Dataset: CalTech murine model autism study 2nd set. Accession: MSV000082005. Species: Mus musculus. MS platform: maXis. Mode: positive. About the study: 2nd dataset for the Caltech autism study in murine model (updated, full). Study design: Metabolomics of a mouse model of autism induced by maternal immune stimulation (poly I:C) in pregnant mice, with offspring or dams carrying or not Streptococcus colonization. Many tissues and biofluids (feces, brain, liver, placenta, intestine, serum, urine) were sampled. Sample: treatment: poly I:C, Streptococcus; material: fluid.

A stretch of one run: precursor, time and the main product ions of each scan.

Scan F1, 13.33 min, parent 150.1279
Mass | Int.
150.126 | 100.0
133.106 | 7.1
90.975 | 8.9
82.945 | 8.3
80.949 | 24.6

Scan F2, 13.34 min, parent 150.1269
Mass | Int.
150.129 | 100.0
136.105 | 6.4
91.052 | 5.9
82.945 | 20.4
80.947 | 54.5

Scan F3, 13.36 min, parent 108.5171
Mass | Int.
88.005 | 100.0

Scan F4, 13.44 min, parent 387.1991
Mass | Int.
387.200 | 100.0
385.297 | 36.1
385.262 | 87.4
385.203 | 15.1
385.139 | 16.0
348.982 | 9.2
342.199 | 8.4
341.209 | 19.8
341.159 | 10.9
329.153 | 10.5
317.979 | 8.4
317.215 | 10.5
316.975 | 9.2
302.973 | 9.7
230.935 | 20.6
216.923 | 53.8
213.088 | 8.4
198.971 | 12.6
148.922 | 8.4
134.999 | 18.5
90.976 | 10.5
80.948 | 71.0

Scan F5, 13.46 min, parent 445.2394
Mass | Int.
445.240 | 100.0
443.340 | 4.4
443.304 | 14.7
399.235 | 11.0
386.986 | 4.9
378.991 | 4.9
343.772 | 5.4
334.966 | 5.2
328.841 | 4.0
326.877 | 5.8
284.904 | 4.2
275.881 | 8.9
226.951 | 8.6
219.976 | 4.0
218.921 | 7.0
216.921 | 8.4
208.887 | 5.6
206.896 | 8.7
164.906 | 4.2
150.930 | 5.1
82.945 | 6.3
80.948 | 8.4

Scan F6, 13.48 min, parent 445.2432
Mass | Int.
445.239 | 100.0
443.336 | 7.4
443.292 | 19.4
442.335 | 4.3
440.249 | 4.3
436.203 | 8.1
431.890 | 5.0
399.240 | 13.1
371.167 | 4.2
304.000 | 4.3
275.084 | 6.4
242.851 | 4.2
222.966 | 4.8
218.919 | 14.0
211.093 | 4.8
208.887 | 10.6
206.890 | 6.1
184.892 | 5.2
162.049 | 7.1
107.970 | 5.2
90.977 | 11.2
80.949 | 12.5

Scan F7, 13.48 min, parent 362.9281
Mass | Int.
361.244 | 23.2
361.147 | 59.2
338.100 | 6.9
315.922 | 6.0
306.789 | 4.7
279.156 | 13.7
246.047 | 6.9
226.951 | 100.0
208.890 | 7.3
206.894 | 12.0
160.948 | 11.2
158.966 | 43.4
140.070 | 9.9
135.007 | 9.4
90.975 | 42.9

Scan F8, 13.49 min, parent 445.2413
Mass | Int.
445.242 | 100.0
443.348 | 8.9
443.301 | 8.2
443.259 | 8.3
400.240 | 5.8
399.225 | 6.7
375.768 | 3.9
354.289 | 3.2
308.895 | 3.6
277.989 | 3.6
256.866 | 4.2
253.024 | 3.3
247.978 | 3.8
216.921 | 12.8
208.891 | 3.8
207.096 | 4.5
206.892 | 5.5
155.905 | 5.5
154.835 | 4.4
140.065 | 3.5
90.974 | 3.2
80.946 | 7.9

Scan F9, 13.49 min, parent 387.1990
Mass | Int.
387.198 | 100.0
385.295 | 10.8
385.254 | 32.2
385.202 | 4.2
370.307 | 3.3
341.180 | 4.2
341.075 | 2.3
339.913 | 3.5
328.781 | 4.3
320.889 | 3.9
308.812 | 2.5
269.989 | 3.3
248.970 | 2.0
242.854 | 3.5
220.920 | 2.5
218.924 | 5.6
218.874 | 2.8
216.923 | 15.0
198.979 | 2.0
178.053 | 3.5
82.947 | 7.0
80.950 | 2.4

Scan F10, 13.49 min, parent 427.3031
Mass | Int.
427.304 | 100.0
425.284 | 4.9
411.166 | 4.2
400.971 | 5.7
387.958 | 4.2
380.828 | 4.0
369.085 | 4.7
357.086 | 3.8
302.970 | 4.2
256.826 | 4.0
254.970 | 4.2
234.892 | 10.9
226.951 | 4.7
196.816 | 3.8
190.902 | 4.3
185.880 | 4.7
184.881 | 9.7
158.961 | 3.6
141.072 | 4.3
131.103 | 4.7
90.976 | 4.5
80.953 | 6.7

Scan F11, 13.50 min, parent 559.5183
Mass | Int.
559.517 | 100.0
557.404 | 4.5
556.405 | 3.3
556.371 | 4.4
537.547 | 4.4
524.844 | 3.6
503.313 | 5.6
488.750 | 3.3
468.200 | 3.2
441.155 | 3.7
407.447 | 3.3
344.775 | 3.9
342.746 | 3.2
325.080 | 3.3
315.010 | 3.2
260.945 | 4.8
226.948 | 9.1
216.926 | 4.5
196.870 | 3.9
191.053 | 3.1
138.980 | 3.1
87.044 | 3.8

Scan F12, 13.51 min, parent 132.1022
Mass | Int.
132.100 | 100.0
124.042 | 19.5
123.969 | 32.9
121.962 | 58.5
121.932 | 26.8
121.020 | 30.5
120.025 | 45.1
115.969 | 21.9
112.010 | 28.1
111.007 | 28.1
97.010 | 29.3
88.005 | 35.4
86.100 | 28.1

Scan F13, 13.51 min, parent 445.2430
Mass | Int.
445.241 | 100.0
443.344 | 9.3
443.299 | 11.6
442.306 | 4.9
399.233 | 11.2
342.218 | 10.7
336.988 | 4.9
330.172 | 5.3
315.088 | 5.3
280.819 | 6.3
278.912 | 5.7
272.884 | 6.1
248.867 | 7.3
236.999 | 5.1
231.059 | 7.9
226.952 | 15.0
218.913 | 5.7
208.894 | 9.5
172.098 | 7.1
146.885 | 4.5
135.974 | 8.1
132.987 | 6.5

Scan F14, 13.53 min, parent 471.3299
Mass | Int.
471.331 | 100.0
469.337 | 8.2
469.296 | 4.4
468.974 | 5.5
385.037 | 4.0
354.982 | 6.2
335.182 | 6.6
306.899 | 8.2
298.927 | 4.4
282.972 | 5.7
262.012 | 4.2
242.940 | 4.0
226.952 | 4.2
226.054 | 7.7
218.918 | 6.6
216.930 | 11.3
200.951 | 7.7
190.906 | 5.7
169.018 | 6.0
142.069 | 4.6
82.943 | 10.4
80.949 | 13.7

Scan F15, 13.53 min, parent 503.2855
Mass | Int.
501.327 | 49.1
500.323 | 45.5
460.874 | 43.6
457.280 | 83.6
412.701 | 47.3
384.326 | 56.3
378.783 | 50.9
376.904 | 47.3
346.786 | 47.3
343.163 | 45.5
336.859 | 43.6
318.089 | 78.2
266.846 | 78.2
255.125 | 43.6
252.860 | 60.0
208.902 | 76.4
200.953 | 52.7
184.884 | 45.5
162.998 | 100.0
132.974 | 60.0
90.977 | 65.4
80.947 | 74.5

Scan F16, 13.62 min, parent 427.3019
Mass | Int.
427.305 | 100.0
425.353 | 5.4
403.003 | 9.7
388.957 | 8.7
378.962 | 5.6
316.978 | 6.2
310.826 | 5.1
302.886 | 6.2
291.873 | 5.6
271.283 | 8.5
260.896 | 6.9
258.809 | 6.9
254.059 | 6.2
252.874 | 6.4
226.951 | 7.4
204.025 | 5.9
198.983 | 5.9
140.901 | 6.9
134.996 | 9.5
133.016 | 8.7
132.983 | 11.0
90.977 | 7.7

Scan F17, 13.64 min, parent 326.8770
Mass | Int.
325.321 | 18.7
324.809 | 16.6
286.986 | 14.4
284.925 | 36.0
281.894 | 22.3
279.914 | 20.1
267.060 | 17.3
263.894 | 14.4
262.892 | 13.7
261.887 | 14.4
258.949 | 15.1
257.000 | 26.6
253.900 | 20.1
252.923 | 25.2
231.876 | 19.4
210.888 | 21.6
160.918 | 20.1
158.963 | 100.0
135.001 | 34.5
90.976 | 100.0
82.945 | 17.3
80.948 | 28.8

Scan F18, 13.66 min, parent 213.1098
Mass | Int.
213.109 | 100.0
173.066 | 11.3
172.085 | 10.5
167.041 | 8.4
153.163 | 6.7
130.083 | 36.4

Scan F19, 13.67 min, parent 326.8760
Mass | Int.
325.151 | 11.4
301.120 | 13.9
284.958 | 8.9
284.864 | 8.9
284.814 | 8.9
283.147 | 11.4
280.921 | 18.3
279.900 | 9.9
268.960 | 8.9
266.974 | 12.9
263.883 | 8.4
261.885 | 10.9
258.031 | 9.9
257.887 | 10.9
233.894 | 7.4
222.980 | 16.3
210.883 | 9.4
188.909 | 13.9
158.965 | 65.3
143.084 | 15.8
90.976 | 100.0
80.945 | 25.7

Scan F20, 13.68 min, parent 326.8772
Mass | Int.
325.274 | 12.2
325.041 | 6.8
306.918 | 5.9
291.124 | 6.8
286.900 | 5.4
284.997 | 7.3
279.906 | 7.6
261.886 | 8.5
258.037 | 5.4
256.894 | 10.2
256.825 | 7.6
235.902 | 9.0
234.893 | 6.6
222.863 | 5.9
203.040 | 7.6
190.902 | 6.1
189.010 | 6.6
179.010 | 6.1
158.965 | 82.2
135.001 | 8.8
90.976 | 100.0
80.945 | 10.5

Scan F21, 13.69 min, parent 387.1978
Mass | Int.
387.201 | 100.0
385.295 | 16.1
385.254 | 27.6
385.191 | 3.5
341.195 | 7.6
270.980 | 4.7
262.967 | 4.0
254.985 | 4.4
248.997 | 4.4
218.915 | 8.9
217.933 | 3.9
216.924 | 6.9
213.018 | 5.5
205.784 | 3.4
185.889 | 6.4
174.106 | 3.7
172.981 | 4.7
138.978 | 4.0
135.005 | 4.2
90.970 | 9.1
82.943 | 6.1
80.943 | 11.6

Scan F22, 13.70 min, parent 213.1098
Mass | Int.
213.107 | 100.0
170.186 | 7.4
152.027 | 6.4
130.087 | 18.7
89.061 | 7.7
83.087 | 8.9

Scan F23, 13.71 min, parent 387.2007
Mass | Int.
387.200 | 100.0
385.298 | 7.3
385.255 | 45.0
385.160 | 2.6
369.943 | 4.4
342.201 | 3.1
341.196 | 14.9
319.777 | 3.2
318.907 | 6.4
317.980 | 3.1
301.978 | 2.9
262.929 | 3.4
259.931 | 3.2
236.039 | 2.9
232.019 | 3.1
222.958 | 3.2
184.889 | 4.0
180.881 | 6.6
157.991 | 2.9
138.903 | 2.8
90.978 | 3.5
80.953 | 8.9

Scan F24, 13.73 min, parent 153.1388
Mass | Int.
153.141 | 100.0
140.974 | 5.7
137.091 | 3.3
136.081 | 8.2
124.078 | 3.3
112.083 | 4.5
111.066 | 5.5

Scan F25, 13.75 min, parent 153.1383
Mass | Int.
153.138 | 100.0
111.091 | 7.7

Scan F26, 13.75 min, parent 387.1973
Mass | Int.
387.199 | 100.0
385.257 | 82.2
385.213 | 5.0
385.082 | 8.1
341.196 | 21.4
327.176 | 6.1
323.956 | 6.8
318.995 | 6.5
299.136 | 5.6
283.160 | 5.9
250.063 | 5.4
218.916 | 5.2
197.075 | 7.4
195.097 | 8.3
184.987 | 5.6
158.964 | 6.5
148.936 | 4.7
135.004 | 5.2
132.989 | 10.8
125.042 | 6.8
109.104 | 5.2
80.947 | 21.2

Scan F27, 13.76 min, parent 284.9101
Mass | Int.
283.135 | 14.5
283.072 | 5.3
279.902 | 9.6
261.891 | 40.4
259.880 | 8.3
243.887 | 8.3
242.281 | 29.0
238.883 | 8.8
226.948 | 10.1
217.911 | 16.2
216.922 | 100.0
216.862 | 7.5
210.885 | 9.2
172.990 | 8.3
157.074 | 9.6
125.979 | 5.7
90.975 | 31.2
90.962 | 18.9
85.103 | 15.4
82.941 | 7.9
80.946 | 32.0

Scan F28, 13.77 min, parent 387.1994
Mass | Int.
387.198 | 100.0
385.262 | 35.9
385.169 | 8.2
349.186 | 5.0
342.202 | 5.2
320.904 | 5.2
317.979 | 5.0
301.103 | 5.2
301.009 | 4.5
291.988 | 6.3
262.990 | 4.5
258.936 | 6.5
218.922 | 8.2
216.924 | 6.9
210.868 | 4.8
184.887 | 4.3
162.997 | 5.4
152.066 | 6.7
148.935 | 4.8
140.072 | 4.1
90.978 | 29.9
80.948 | 9.7

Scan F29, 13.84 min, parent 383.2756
Mass | Int.
383.275 | 100.0
379.372 | 5.6
338.349 | 5.3
338.307 | 6.5
325.024 | 6.8
323.007 | 7.7
318.961 | 5.3
315.957 | 7.4
315.186 | 7.7
257.032 | 11.5
248.875 | 4.7
216.923 | 9.2
210.050 | 5.9
201.016 | 7.7
190.900 | 5.0
185.053 | 5.3
170.967 | 9.5
107.937 | 6.2
101.076 | 8.0
90.974 | 13.0
82.942 | 9.8
80.948 | 5.9

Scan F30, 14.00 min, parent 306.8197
Mass | Int.
305.299 | 7.0
305.249 | 7.0
305.207 | 12.0
305.160 | 18.2
260.889 | 7.0
241.013 | 7.8
222.976 | 8.9
212.244 | 10.9
196.979 | 9.3
190.887 | 11.6
165.162 | 10.5
145.121 | 10.5
138.906 | 15.9
135.003 | 14.7
111.052 | 6.6
90.974 | 4.7
80.947 | 100.0

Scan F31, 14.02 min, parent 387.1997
Mass | Int.
387.199 | 100.0
385.381 | 6.3
385.284 | 24.7
385.248 | 20.6
385.174 | 4.3
343.203 | 4.1
341.196 | 5.4
322.013 | 4.7
317.206 | 4.8
283.144 | 6.1
260.951 | 5.6
250.966 | 5.0
249.921 | 4.1
248.954 | 3.9
222.147 | 4.7
219.082 | 3.9
216.918 | 23.1
190.907 | 4.1
190.023 | 5.2
163.073 | 4.1
135.006 | 7.0
113.059 | 4.3

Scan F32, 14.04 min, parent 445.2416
Mass | Int.
445.243 | 100.0
443.334 | 17.4
443.294 | 11.0
417.247 | 4.6
404.730 | 4.2
400.229 | 4.4
399.228 | 8.8
317.005 | 4.9
243.948 | 5.9
242.849 | 4.4
235.088 | 4.9
226.953 | 12.3
222.969 | 4.2
218.915 | 13.7
216.922 | 10.3
135.001 | 11.5
130.992 | 4.9
128.958 | 4.8
122.934 | 4.2
107.965 | 4.0
90.970 | 4.8
80.948 | 10.6

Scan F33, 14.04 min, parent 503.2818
Mass | Int.
503.282 | 100.0
501.334 | 7.6
479.317 | 5.9
461.047 | 7.2
458.290 | 8.2
451.294 | 5.7
399.262 | 10.8
335.858 | 5.7
270.984 | 5.3
263.181 | 7.2
260.945 | 7.0
256.911 | 6.6
252.876 | 6.1
216.924 | 12.7
208.888 | 7.4
206.889 | 5.5
198.857 | 5.9
168.079 | 5.3
133.980 | 5.9
90.974 | 5.7
82.945 | 12.3
80.947 | 5.7

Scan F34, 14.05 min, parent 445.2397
Mass | Int.
445.239 | 100.0
443.328 | 7.8
443.295 | 3.9
400.245 | 6.3
399.234 | 5.3
375.165 | 3.3
360.994 | 4.5
342.760 | 3.1
341.197 | 7.2
278.874 | 3.3
277.937 | 3.1
276.965 | 4.2
238.904 | 4.7
226.947 | 5.6
218.922 | 3.6
216.922 | 12.4
208.894 | 8.9
179.063 | 3.8
172.981 | 3.3
107.966 | 3.6
82.945 | 4.1
80.947 | 11.9

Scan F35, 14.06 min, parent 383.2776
Mass | Int.
383.277 | 100.0
381.242 | 10.7
381.021 | 7.1
343.131 | 8.0
341.197 | 8.9
325.073 | 10.7
323.186 | 9.4
296.867 | 9.8
296.010 | 7.1
290.986 | 7.1
216.921 | 20.5
207.072 | 14.7
189.037 | 8.9
184.887 | 10.7
177.108 | 7.1
177.004 | 7.6
155.070 | 9.4
117.075 | 7.6
90.977 | 23.2
87.043 | 8.9
82.945 | 8.9
80.948 | 44.2

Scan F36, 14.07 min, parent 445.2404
Mass | Int.
445.242 | 100.0
443.330 | 12.8
443.294 | 10.0
442.962 | 4.0
416.169 | 3.7
399.229 | 9.4
319.121 | 3.2
304.972 | 3.5
302.982 | 5.0
260.902 | 5.1
258.931 | 3.8
256.959 | 3.5
243.940 | 5.1
218.921 | 5.4
216.919 | 8.5
206.893 | 3.4
184.887 | 5.7
176.058 | 3.4
162.055 | 4.1
158.963 | 7.2
90.975 | 12.0
82.947 | 3.2

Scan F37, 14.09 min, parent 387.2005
Mass | Int.
387.201 | 100.0
385.294 | 15.5
385.255 | 43.5
383.278 | 4.7
341.185 | 11.7
321.142 | 4.4
320.899 | 3.8
319.189 | 5.3
299.018 | 3.8
271.190 | 6.0
260.950 | 4.7
256.970 | 7.5
245.044 | 4.6
217.924 | 4.6
216.923 | 13.3
188.951 | 3.8
184.892 | 8.0
148.983 | 3.6
148.934 | 3.8
90.975 | 5.5
87.056 | 3.6
80.948 | 15.7

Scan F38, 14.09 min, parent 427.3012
Mass | Int.
427.302 | 100.0
425.292 | 10.1
425.211 | 3.1
378.848 | 3.8
360.968 | 3.2
343.210 | 2.9
337.965 | 4.4
300.902 | 3.2
299.119 | 3.4
298.977 | 3.4
285.026 | 3.4
258.882 | 5.1
243.945 | 3.1
233.062 | 4.1
226.946 | 12.4
198.861 | 3.1
189.906 | 2.9
158.979 | 4.8
158.961 | 3.1
101.071 | 3.9
90.977 | 15.8
80.947 | 9.8

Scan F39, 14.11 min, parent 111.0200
Mass | Int.
97.008 | 100.0
88.004 | 44.1

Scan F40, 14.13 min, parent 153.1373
Mass | Int.
153.139 | 100.0
125.108 | 5.0
124.085 | 5.0
114.091 | 4.4

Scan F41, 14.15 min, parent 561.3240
Mass | Int.
561.323 | 100.0
559.518 | 91.6
559.382 | 91.4
558.374 | 6.3
515.319 | 27.5
457.282 | 8.9
354.901 | 7.9
327.339 | 21.6
311.314 | 10.2
310.308 | 68.9
310.268 | 12.2
309.322 | 19.9
299.302 | 19.9
283.280 | 7.5
282.280 | 93.8
281.297 | 18.6
226.952 | 14.5
218.921 | 10.9
216.914 | 10.7
138.910 | 5.7
118.973 | 7.0
90.981 | 6.6

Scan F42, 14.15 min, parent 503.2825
Mass | Int.
503.286 | 100.0
501.323 | 11.5
457.277 | 9.2
454.271 | 6.3
434.955 | 6.5
427.006 | 5.4
388.109 | 6.8
366.873 | 5.4
351.019 | 6.5
339.242 | 6.8
298.970 | 15.5
276.821 | 7.0
244.171 | 6.1
216.923 | 11.3
208.884 | 8.1
206.895 | 5.9
148.917 | 6.3
116.972 | 5.2
113.076 | 8.6
97.066 | 5.9
90.977 | 12.6
80.946 | 11.7

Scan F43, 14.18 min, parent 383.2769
Mass | Int.
383.276 | 100.0
381.354 | 6.9
381.306 | 4.6
381.238 | 4.6
355.210 | 5.5
351.372 | 4.9
341.183 | 5.5
338.348 | 19.8
315.963 | 4.9
313.035 | 5.7
296.855 | 5.5
221.922 | 5.5
221.152 | 4.6
218.913 | 6.9
216.922 | 16.7
214.126 | 5.5
193.080 | 5.2
141.069 | 7.5
135.006 | 17.0
90.978 | 10.3
87.047 | 12.6
80.948 | 6.3

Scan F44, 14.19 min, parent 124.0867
Mass | Int.
124.086 | 100.0
83.062 | 3.0

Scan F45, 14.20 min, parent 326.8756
Mass | Int.
325.277 | 15.0
286.979 | 8.3
284.921 | 15.4
283.166 | 17.0
279.907 | 9.5
263.881 | 8.7
261.880 | 8.3
259.068 | 9.5
251.916 | 10.3
246.902 | 8.7
238.878 | 6.3
232.921 | 9.9
229.143 | 7.5
218.050 | 11.5
216.942 | 8.7
211.051 | 6.3
206.903 | 8.7
199.984 | 7.1
190.901 | 7.1
158.965 | 100.0
130.038 | 9.1
90.977 | 69.2

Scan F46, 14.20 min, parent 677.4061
Mass | Int.
677.406 | 100.0
675.447 | 54.1
674.404 | 8.5
631.398 | 12.1
591.385 | 7.6
536.013 | 8.5
515.076 | 8.8
442.883 | 7.9
438.012 | 7.6
401.971 | 7.6
373.938 | 9.7
371.240 | 17.2
355.237 | 8.2
330.739 | 7.9
327.073 | 7.9
310.328 | 10.9
299.281 | 9.1
269.817 | 7.9
256.127 | 7.9
226.956 | 15.1
216.927 | 17.5
107.967 | 9.1

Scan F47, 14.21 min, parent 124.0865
Mass | Int.
124.121 | 0.7
124.086 | 100.0
124.038 | 1.8
124.021 | 1.0
123.964 | 4.1
123.090 | 12.3
123.071 | 1.6
123.055 | 0.9
122.968 | 0.7

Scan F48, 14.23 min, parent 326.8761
Mass | Int.
325.330 | 13.0
324.981 | 12.2
324.906 | 7.2
310.323 | 7.5
281.910 | 8.1
279.900 | 9.6
271.087 | 8.1
269.001 | 7.8
261.897 | 11.0
256.942 | 9.3
243.852 | 10.1
216.885 | 8.4
211.038 | 7.8
210.884 | 10.4
203.067 | 6.4
190.948 | 7.2
190.898 | 14.8
177.048 | 11.6
158.964 | 75.9
132.991 | 9.3
91.034 | 6.4
90.976 | 100.0

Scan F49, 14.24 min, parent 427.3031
Mass | Int.
427.303 | 100.0
425.312 | 6.3
425.241 | 6.1
425.152 | 6.3
419.500 | 7.5
405.960 | 6.3
388.755 | 4.6
386.832 | 5.6
383.177 | 5.0
369.303 | 4.6
346.987 | 5.2
290.934 | 5.8
262.995 | 4.0
226.950 | 9.0
215.942 | 5.0
206.883 | 4.8
191.024 | 5.8
184.984 | 4.4
162.999 | 5.4
132.989 | 4.4
90.976 | 25.0
82.950 | 6.7

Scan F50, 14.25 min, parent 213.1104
Mass | Int.
213.111 | 100.0
187.099 | 7.4
172.104 | 7.4
131.088 | 4.1
130.080 | 10.9
84.081 | 7.4

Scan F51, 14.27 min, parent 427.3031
Mass | Int.
427.308 | 100.0
425.291 | 6.3
388.935 | 7.2
388.870 | 6.0
358.952 | 6.0
342.870 | 5.7
338.857 | 7.5
325.956 | 7.2
290.880 | 5.7
288.963 | 6.9
288.848 | 9.3
276.954 | 5.7
262.033 | 7.2
258.968 | 11.0
256.971 | 8.1
232.897 | 6.0
226.953 | 54.3
191.982 | 8.1
190.907 | 11.3
170.024 | 8.4
169.050 | 8.1
90.977 | 23.9

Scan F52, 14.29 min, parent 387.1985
Mass | Int.
387.201 | 100.0
385.415 | 6.1
385.297 | 10.3
385.261 | 53.8
385.089 | 6.5
384.979 | 6.1
345.203 | 5.6
341.145 | 5.8
328.957 | 6.3
326.953 | 5.6
318.993 | 5.6
270.969 | 6.8
242.928 | 5.8
218.919 | 8.9
216.921 | 25.9
198.992 | 6.5
168.070 | 5.6
162.051 | 6.3
153.105 | 6.1
91.961 | 9.1
90.978 | 14.0
80.948 | 24.8

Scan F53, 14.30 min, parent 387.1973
Mass | Int.
387.202 | 100.0
385.293 | 3.4
385.253 | 27.3
385.197 | 4.2
347.017 | 3.2
341.192 | 12.4
319.007 | 4.2
318.992 | 3.5
318.213 | 4.2
304.969 | 3.5
258.817 | 3.9
238.849 | 4.8
221.016 | 3.9
216.927 | 10.6
189.129 | 3.5
184.892 | 3.2
168.071 | 3.1
164.079 | 3.9
158.969 | 3.8
106.949 | 3.2
82.946 | 3.6
80.922 | 3.5

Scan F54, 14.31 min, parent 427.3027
Mass | Int.
427.304 | 100.0
425.356 | 7.1
425.215 | 4.5
406.166 | 4.1
385.240 | 4.3
378.836 | 6.0
369.193 | 4.5
366.959 | 4.3
310.148 | 6.4
291.880 | 5.1
288.944 | 5.8
260.122 | 4.9
242.928 | 5.1
226.948 | 20.2
178.115 | 6.7
162.999 | 4.3
158.967 | 7.9
101.073 | 6.2
96.923 | 4.9
90.977 | 19.3
82.946 | 3.9
80.949 | 4.3

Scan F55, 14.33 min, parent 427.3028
Mass | Int.
427.301 | 100.0
425.292 | 4.9
425.004 | 10.9
390.910 | 3.6
362.936 | 6.4
348.993 | 6.3
326.331 | 4.0
311.304 | 7.5
298.978 | 5.9
293.861 | 4.4
258.886 | 4.0
230.983 | 3.7
226.937 | 7.5
220.853 | 4.3
200.866 | 3.9
170.967 | 3.6
162.997 | 6.9
158.967 | 4.0
138.903 | 3.9
132.987 | 5.9
118.969 | 3.7
90.977 | 13.9

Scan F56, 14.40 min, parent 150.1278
Mass | Int.
150.129 | 100.0
135.106 | 3.3
133.909 | 3.1
133.083 | 3.7
92.058 | 5.4
82.944 | 14.9
80.948 | 28.2

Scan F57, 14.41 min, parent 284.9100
Mass | Int.
283.280 | 4.7
283.241 | 6.3
283.148 | 13.5
281.903 | 7.6
261.895 | 17.3
242.956 | 6.9
242.287 | 34.6
238.894 | 12.9
234.897 | 5.7
230.903 | 4.4
228.898 | 8.2
226.948 | 6.0
223.985 | 5.3
218.910 | 18.2
217.931 | 6.9
216.926 | 100.0
192.865 | 5.3
187.980 | 6.6
160.967 | 5.3
90.974 | 15.1
90.956 | 6.3
80.948 | 39.6

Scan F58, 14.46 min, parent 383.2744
Mass | Int.
383.272 | 100.0
381.251 | 6.8
381.168 | 8.4
381.113 | 10.5
377.340 | 7.2
341.191 | 16.5
338.343 | 16.9
336.327 | 8.4
323.142 | 8.9
255.961 | 16.5
255.041 | 10.5
254.982 | 7.6
251.089 | 6.8
218.921 | 8.9
216.921 | 13.9
212.974 | 11.4
211.094 | 8.0
198.868 | 9.3
155.014 | 7.6
153.127 | 8.0
90.977 | 27.9
80.948 | 14.3

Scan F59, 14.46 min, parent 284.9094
Mass | Int.
283.322 | 11.4
283.169 | 18.9
281.896 | 10.1
249.902 | 11.4
247.898 | 9.6
243.285 | 18.9
239.091 | 16.7
238.879 | 9.6
237.146 | 10.1
227.109 | 10.1
219.875 | 9.2
218.920 | 17.5
218.904 | 11.4
216.922 | 57.5
172.019 | 8.8
155.106 | 10.5
126.980 | 16.2
116.970 | 9.6
90.975 | 16.7
90.960 | 11.4
82.945 | 15.4
80.947 | 100.0

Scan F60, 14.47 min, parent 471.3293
Mass | Int.
471.331 | 100.0
443.090 | 6.9
424.949 | 6.0
406.991 | 5.1
402.785 | 5.3
391.068 | 6.2
355.142 | 5.3
352.058 | 8.7
334.845 | 6.9
306.814 | 9.7
286.827 | 5.5
280.959 | 5.5
266.931 | 6.0
249.010 | 5.1
233.988 | 5.7
216.924 | 23.0
216.888 | 7.6
208.041 | 6.2
201.952 | 5.5
158.963 | 11.7
135.020 | 9.2
90.976 | 5.3

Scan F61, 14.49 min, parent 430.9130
Mass | Int.
429.276 | 50.3
428.973 | 10.2
428.310 | 20.8
428.243 | 4.7
371.823 | 5.3
363.233 | 5.8
362.924 | 5.5
307.872 | 5.1
302.938 | 4.9
294.930 | 5.3
281.013 | 7.3
264.950 | 5.1
255.882 | 4.9
251.956 | 6.2
226.951 | 100.0
208.982 | 4.7
161.019 | 7.3
158.965 | 24.0
123.032 | 6.2
90.975 | 24.8
82.943 | 4.7
80.947 | 15.7

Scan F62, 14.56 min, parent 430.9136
Mass | Int.
429.279 | 33.4
428.302 | 37.3
362.928 | 12.5
362.874 | 4.8
362.232 | 4.3
298.971 | 4.5
294.932 | 6.4
284.979 | 4.3
260.944 | 10.2
248.040 | 7.3
246.923 | 6.1
229.744 | 4.5
226.951 | 100.0
224.797 | 5.7
216.931 | 5.9
208.880 | 5.0
196.865 | 4.5
158.960 | 46.8
148.913 | 4.5
135.003 | 7.0
98.918 | 5.9
90.972 | 13.2

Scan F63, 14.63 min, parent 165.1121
Mass | Int.
165.114 | 100.0
149.120 | 9.5
148.087 | 11.1
145.952 | 11.6
125.085 | 12.1
124.070 | 11.1
123.118 | 7.5
121.972 | 11.6
119.980 | 39.7
107.046 | 6.5
95.044 | 15.1
83.058 | 5.5
